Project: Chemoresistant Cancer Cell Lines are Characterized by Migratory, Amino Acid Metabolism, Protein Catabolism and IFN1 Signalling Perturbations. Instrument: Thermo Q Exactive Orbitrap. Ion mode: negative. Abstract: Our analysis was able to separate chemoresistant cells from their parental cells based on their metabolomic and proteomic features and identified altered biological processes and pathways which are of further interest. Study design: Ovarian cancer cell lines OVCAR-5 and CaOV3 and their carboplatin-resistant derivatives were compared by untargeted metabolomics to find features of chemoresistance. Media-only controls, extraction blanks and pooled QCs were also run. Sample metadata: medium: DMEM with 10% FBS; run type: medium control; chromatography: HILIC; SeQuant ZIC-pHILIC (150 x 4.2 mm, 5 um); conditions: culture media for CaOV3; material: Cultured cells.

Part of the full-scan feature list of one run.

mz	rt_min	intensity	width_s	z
96.9353	0.51	5.5e6	15	-
96.9353	0.68	5.8e6	6	-
96.9353	0.75	5.3e6	5	-
96.9353	0.89	5.5e6	17	-
96.9353	1.45	5.4e6	8	-
96.9353	1.57	5.4e6	7	-
96.9353	1.73	5.6e6	14	-
96.9353	1.94	5.9e6	6	-
96.9353	2.04	5.6e6	8	-
96.9353	2.53	4.8e6	4	-
96.9353	2.59	5.3e6	11	-
96.9353	2.77	5.0e6	4	-
96.9353	2.85	5.3e6	6	-
287.1425	3.00	2.2e6	11	2
280.1347	3.02	2.0e6	11	2
273.1269	3.05	2.0e7	15	2
473.2814	3.05	2.3e6	12	-
274.1258	3.05	2.0e6	12	2
1175.7748	3.06	2.0e6	6	1
339.1995	3.11	1.1e7	13	1
132.8675	3.11	3.9e6	9	-
755.0425	3.11	3.6e6	5	-
757.0410	3.11	2.1e6	5	-
283.8008	3.12	3.2e6	29	-
524.8654	3.12	3.1e6	5	-
526.8624	3.12	2.8e6	5	-
303.7644	3.12	2.5e6	9	-
488.9674	3.14	4.4e7	7	1
325.1834	3.14	1.5e7	17	1
327.1477	3.17	1.4e7	14	1
265.2022	3.17	1.2e7	8	-
427.0150	3.17	2.5e6	5	-
96.9562	3.18	5.0e6	5	-
329.2488	3.18	3.7e6	19	-
267.3420	3.18	2.4e6	5	-
262.9783	3.18	2.2e6	5	-
426.9668	3.20	5.7e8	14	1
311.1681	3.20	1.9e7	17	1
265.0999	3.20	1.6e7	5	-
593.2233	3.20	1.4e7	21	-
363.0456	3.20	8.2e6	21	-
595.2218	3.20	7.4e6	21	-
365.0429	3.20	6.1e6	8	-
785.2737	3.20	3.5e6	13	-
451.9784	3.20	3.2e6	19	-
95.9488	3.20	3.0e6	14	-
279.1626	3.20	2.6e6	11	-
437.2329	3.20	2.3e6	7	-
265.1856	3.21	1.2e7	14	-
311.2947	3.21	1.0e7	23	-
533.3003	3.21	4.7e6	9	-
259.1107	3.21	2.5e6	5	-
265.1237	3.23	2.6e7	14	-
282.2514	3.23	9.6e6	20	-
96.9600	3.24	2.6e7	14	-
358.3038	3.24	1.2e7	39	-
297.1524	3.24	9.8e6	14	-
96.9564	3.24	6.7e6	10	-
854.9395	3.24	4.6e6	5	-
426.9071	3.24	4.5e6	10	-
309.1739	3.24	3.4e6	14	-
265.1472	3.26	3.4e9	15	1
531.3019	3.26	3.2e7	13	1
623.4548	3.26	2.6e7	15	1
269.2481	3.26	1.3e7	24	1
303.2323	3.26	1.2e7	21	1
641.5710	3.26	8.8e6	15	1
693.1220	3.26	7.6e6	9	-
405.6579	3.26	3.9e6	5	-
596.2251	3.26	3.3e6	18	-
283.2637	3.27	8.5e8	37	1
95.9522	3.27	1.0e7	14	-
595.4233	3.27	8.1e6	14	1
327.2325	3.27	6.9e6	18	1
402.2933	3.27	4.4e6	37	-
269.1485	3.27	2.9e6	12	-
281.2481	3.29	3.8e7	23	-
594.2267	3.29	6.0e6	18	-
418.3165	3.29	4.2e6	33	-
613.5397	3.30	1.6e7	18	-
265.0928	3.30	1.1e7	13	-
326.9737	3.30	5.4e6	9	-
305.2480	3.30	3.3e6	21	-
267.2324	3.30	3.2e6	7	-
242.2203	3.30	2.8e6	14	-
283.3151	3.30	2.7e6	14	-
251.1319	3.30	2.7e6	11	-
257.2388	3.32	1.9e7	34	-
279.2324	3.32	6.7e6	20	-
684.1547	3.32	3.4e6	12	-
248.5806	3.32	2.3e6	5	-
802.2183	3.33	9.0e6	14	-
253.2168	3.33	8.0e6	16	-
283.2310	3.33	6.0e6	33	-
255.2685	3.33	3.5e6	28	-
284.2503	3.33	2.8e6	13	-
689.5832	3.33	2.1e6	16	-
640.3988	3.35	5.7e7	17	-
316.7260	3.35	6.6e6	29	-
447.1333	3.35	4.1e6	13	-
399.6650	3.35	3.7e6	26	-
283.3060	3.35	2.6e6	24	-
314.7283	3.36	1.4e7	30	-
715.6081	3.36	8.4e6	23	1
614.5434	3.36	6.9e6	13	-
401.6627	3.36	6.5e6	28	-
265.0849	3.36	4.7e6	10	-
357.3003	3.38	4.7e7	40	-
312.7305	3.38	2.0e7	31	-
228.2046	3.38	1.3e7	21	-
241.2169	3.38	1.2e7	18	-
585.5087	3.38	1.0e7	17	1
310.7327	3.38	9.3e6	30	-
248.0797	3.38	5.9e6	13	-
297.2427	3.38	5.0e6	15	-
405.6587	3.38	4.2e6	19	-
336.3268	3.38	4.2e6	27	-
625.4576	3.38	3.5e6	16	-
453.9762	3.38	3.3e6	24	-
299.2587	3.38	2.9e6	13	-
375.2718	3.38	2.7e6	18	-
258.2413	3.38	2.4e6	20	-
277.1804	3.39	1.5e7	12	1
283.2965	3.39	4.8e6	29	-
557.4770	3.39	2.6e6	14	-
331.2751	3.39	2.0e6	8	-
641.4020	3.41	2.4e7	17	1
401.2899	3.41	1.7e7	41	-
687.5767	3.41	1.5e7	23	1
213.1856	3.41	2.9e6	10	-
630.4845	3.41	2.8e6	12	-
255.2324	3.42	1.1e9	32	1
227.2013	3.42	8.5e7	21	-
347.2795	3.42	7.4e6	33	-
239.1285	3.42	5.6e6	11	-
286.2729	3.42	2.3e6	13	-
293.1757	3.44	1.6e7	11	1
375.3106	3.44	4.8e6	20	-
221.1542	3.44	2.9e6	23	-
373.2588	3.45	1.5e7	33	-
192.1440	3.45	4.3e6	13	-
403.3052	3.45	4.2e6	22	-
385.2954	3.45	2.7e6	13	-
299.2011	3.45	2.2e6	15	-
374.2438	3.47	7.1e7	25	1
219.1750	3.47	2.6e7	31	1
436.2443	3.47	1.7e7	27	1
403.6608	3.47	7.7e6	26	-
717.4825	3.47	5.0e6	51	-
301.2168	3.47	3.4e6	16	-
255.2840	3.47	3.2e6	15	-
271.2275	3.47	3.0e6	15	-
371.2795	3.47	2.6e6	21	-
659.5461	3.48	8.2e6	20	1
390.2856	3.48	5.9e6	25	-
255.1960	3.48	4.3e6	14	-
283.2215	3.48	2.5e6	12	-
435.2509	3.48	2.1e6	21	-
329.2691	3.50	5.1e7	33	1
199.1700	3.50	2.3e7	19	1
225.7955	3.50	9.5e6	110	-
185.1543	3.51	2.1e6	12	-
223.7979	3.54	1.6e7	110	-
205.1593	3.54	8.5e6	32	1
183.1386	3.54	5.7e6	8	-
255.2105	3.57	4.4e6	23	-
695.5635	3.57	2.2e6	17	-
269.1391	3.57	2.1e6	13	-
171.1388	3.59	9.6e6	12	1
221.8001	3.60	1.0e7	113	-
287.1391	3.60	4.3e6	11	1
631.2720	3.60	2.8e6	9	-
695.3941	3.60	2.6e6	10	1
89.0242	3.60	2.1e6	14	-
365.1168	3.62	1.1e8	11	1
723.4248	3.63	4.3e6	10	1
253.1440	3.66	4.9e6	9	-
417.1543	3.68	3.8e6	17	-
157.1231	3.69	2.8e7	10	1
209.0944	3.71	1.3e7	9	1
498.2887	3.71	3.1e6	17	-
389.2691	3.72	3.0e6	14	-
420.2956	3.72	2.6e6	14	-
584.3556	3.75	4.9e6	43	1
132.8676	3.78	5.2e6	53	-
582.3400	3.78	4.2e6	29	-
255.2769	3.78	2.5e6	14	-
708.3424	3.80	2.7e6	11	1
430.9889	3.81	5.5e6	16	-
692.4014	3.81	5.3e6	11	-
664.3702	3.81	2.5e6	10	1
289.1011	3.83	2.5e7	11	1
333.1326	3.83	2.9e6	11	-
333.0908	3.86	4.2e8	11	1
192.0484	3.86	1.2e8	10	1
667.1890	3.86	1.5e7	8	1
663.3668	3.86	5.7e6	13	-
521.9197	3.86	4.8e6	10	1
599.2457	3.86	4.3e6	8	1
519.9210	3.86	3.6e6	11	-
